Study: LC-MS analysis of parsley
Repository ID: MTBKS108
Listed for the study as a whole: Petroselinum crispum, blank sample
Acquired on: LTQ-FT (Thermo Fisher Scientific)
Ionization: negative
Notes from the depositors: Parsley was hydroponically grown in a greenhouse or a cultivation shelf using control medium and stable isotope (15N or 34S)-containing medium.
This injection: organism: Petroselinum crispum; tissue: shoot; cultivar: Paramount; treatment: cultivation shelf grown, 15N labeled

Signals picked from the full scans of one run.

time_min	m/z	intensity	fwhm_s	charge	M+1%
103.26	727.4787	1.1e5	20	1	44
103.26	809.5068	2.6e4	15	1	43
103.30	495.3464	3.0e4	89	-	-
103.34	443.2422	9.0e4	154	1	17
103.42	675.4011	3.3e4	13	1	36
103.46	797.4620	4.1e4	15	1	46
103.51	651.3822	2.9e4	39	1	41
103.55	454.2745	2.3e4	35	-	-
103.59	661.4110	4.3e4	21	1	35
103.59	470.2613	2.7e4	52	1	16
103.59	615.4055	2.2e4	41	1	42
103.87	835.5229	2.7e4	22	1	47
103.92	945.6250	1.1e5	14	2	142
103.92	1245.8365	5.1e4	14	2	139
103.92	707.4170	2.7e4	36	1	40
103.92	940.6117	2.6e4	17	2	128
103.92	645.4164	2.4e4	19	1	39
104.06	699.4015	4.1e4	16	1	36
104.19	1038.5138	4.0e4	34	-	-
104.19	1022.5394	3.7e4	31	1	29
104.19	1027.4813	2.3e4	18	-	-
104.36	907.5448	5.5e4	26	1	48
104.40	970.5387	1.1e5	26	1	50
104.45	1037.5103	7.1e4	36	-	-
104.45	1021.5357	6.5e4	31	-	-
104.70	327.2906	7.7e4	15	1	17
104.70	265.1480	3.3e4	12	-	-
104.82	677.5500	2.2e4	36	1	38
104.86	265.1479	8.8e4	10	1	14
104.95	754.4388	3.8e4	13	-	-
105.18	482.7889	8.3e4	9	1	4
105.18	628.7187	7.3e4	9	1	11
105.18	605.1512	5.0e4	11	1	31
105.18	774.6488	2.7e4	9	1	19
105.18	626.7236	2.1e4	9	1	18
